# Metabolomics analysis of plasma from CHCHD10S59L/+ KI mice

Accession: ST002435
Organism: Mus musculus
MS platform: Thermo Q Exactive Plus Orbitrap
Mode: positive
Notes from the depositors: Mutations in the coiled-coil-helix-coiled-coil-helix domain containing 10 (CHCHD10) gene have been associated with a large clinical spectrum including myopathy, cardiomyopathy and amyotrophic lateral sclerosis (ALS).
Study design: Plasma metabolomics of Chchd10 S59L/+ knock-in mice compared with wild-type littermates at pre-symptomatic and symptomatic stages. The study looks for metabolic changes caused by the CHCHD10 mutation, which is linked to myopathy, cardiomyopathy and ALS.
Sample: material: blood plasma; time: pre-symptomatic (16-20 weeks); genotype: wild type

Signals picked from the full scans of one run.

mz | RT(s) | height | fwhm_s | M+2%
494.326 | 580 | 2.1e6 | 5 | -
83.061 | 580 | 1.2e6 | 8 | -
797.542 | 580 | 8.5e5 | 2 | -
623.290 | 580 | 8.2e5 | 3 | -
552.333 | 580 | 5.3e5 | 2 | -
147.085 | 580 | 4.5e5 | 52 | -
813.016 | 580 | 3.3e5 | 3 | -
535.357 | 581 | 2.0e6 | 2 | -
144.066 | 581 | 1.3e6 | 11 | -
506.362 | 581 | 8.2e5 | 4 | -
564.439 | 581 | 7.1e5 | 3 | -
524.051 | 581 | 5.9e5 | 3 | -
624.296 | 581 | 5.8e5 | 4 | -
61.041 | 581 | 5.2e5 | 6 | -
151.116 | 581 | 3.9e5 | 8 | -
613.260 | 581 | 2.9e5 | 4 | -
303.193 | 581 | 2.7e5 | 3 | -
592.347 | 581 | 1.3e6 | 2 | 16
706.431 | 581 | 2.8e5 | 4 | -
797.041 | 581 | 1.3e6 | 2 | -
653.426 | 581 | 3.4e5 | 3 | -
568.362 | 581 | 1.7e6 | 3 | -
153.033 | 581 | 6.4e5 | 8 | -
86.061 | 581 | 5.8e5 | 29 | -
796.031 | 582 | 4.5e5 | 1 | -
534.347 | 582 | 7.8e5 | 3 | -
72.082 | 582 | 4.8e5 | 1 | -
95.061 | 582 | 2.9e5 | 6 | -
152.039 | 582 | 2.8e5 | 6 | -
61.041 | 582 | 4.6e5 | 1 | -
141.066 | 582 | 1.4e6 | 6 | -
110.009 | 583 | 8.4e5 | 8 | -
482.326 | 583 | 8.3e5 | 3 | -
282.280 | 583 | 7.1e5 | 2 | -
296.259 | 583 | 7.0e5 | 5 | -
169.046 | 583 | 5.1e5 | 8 | -
795.023 | 583 | 4.0e5 | 3 | -
58.066 | 583 | 2.8e5 | 3 | -
128.020 | 583 | 8.8e5 | 7 | -
61.041 | 583 | 5.6e5 | 1 | -
159.969 | 583 | 2.6e5 | 22 | -
533.843 | 583 | 7.1e5 | 3 | -
560.313 | 584 | 2.0e6 | 5 | -
590.332 | 584 | 8.2e5 | 3 | -
152.036 | 584 | 5.7e5 | 8 | -
504.348 | 584 | 4.1e5 | 2 | -
325.249 | 584 | 1.2e6 | 5 | -
192.062 | 584 | 7.7e5 | 7 | -
794.017 | 584 | 4.6e5 | 2 | -
170.118 | 584 | 4.1e5 | 6 | -
533.341 | 584 | 1.1e6 | 3 | -
610.373 | 584 | 4.8e5 | 5 | -
621.274 | 584 | 4.6e5 | 3 | -
61.041 | 585 | 4.7e5 | 2 | -
74.097 | 585 | 8.2e5 | 8 | -
72.082 | 585 | 5.1e5 | 5 | -
538.424 | 586 | 2.1e6 | 3 | 9
634.410 | 586 | 2.8e5 | 3 | -
548.313 | 587 | 5.5e5 | 2 | -
532.338 | 587 | 5.1e5 | 2 | -
276.181 | 587 | 4.3e5 | 3 | -
652.420 | 587 | 2.6e5 | 4 | -
88.076 | 587 | 1.4e6 | 8 | -
215.052 | 587 | 5.8e5 | 6 | -
169.059 | 587 | 8.3e5 | 3 | -
185.033 | 587 | 5.9e5 | 2 | -
315.116 | 588 | 8.5e5 | 3 | 14
101.072 | 588 | 1.2e6 | 3 | -
347.066 | 588 | 4.9e5 | 3 | -
688.381 | 588 | 4.0e5 | 2 | -
598.318 | 588 | 2.9e5 | 2 | -
531.325 | 589 | 1.7e6 | 3 | -
720.328 | 589 | 4.9e5 | 3 | -
148.074 | 589 | 4.3e5 | 4 | -
578.310 | 589 | 3.3e5 | 3 | -
346.058 | 589 | 3.2e5 | 3 | -
187.145 | 589 | 3.1e5 | 4 | -
790.994 | 589 | 1.1e6 | 2 | -
344.694 | 589 | 3.2e5 | 4 | -
546.798 | 589 | 2.6e5 | 2 | -
502.331 | 589 | 8.1e5 | 2 | -
719.321 | 589 | 3.5e5 | 2 | -
171.077 | 589 | 1.1e6 | 5 | -
778.993 | 589 | 7.6e5 | 2 | -
570.343 | 589 | 7.0e5 | 4 | -
520.652 | 589 | 6.2e5 | 3 | -
154.991 | 589 | 3.8e5 | 9 | -
327.009 | 589 | 3.3e5 | 3 | -
58.065 | 589 | 2.8e5 | 2 | -
230.096 | 590 | 5.8e5 | 3 | -
794.968 | 590 | 3.0e5 | 2 | -
654.400 | 590 | 2.9e5 | 4 | -
508.341 | 590 | 2.1e6 | 4 | -
547.299 | 590 | 6.6e5 | 3 | -
588.317 | 590 | 5.0e5 | 3 | -
143.082 | 590 | 4.3e5 | 3 | -
60.045 | 590 | 3.7e5 | 18 | -
582.378 | 590 | 1.7e6 | 3 | -
566.310 | 590 | 1.2e6 | 4 | -
779.495 | 590 | 8.2e5 | 2 | -
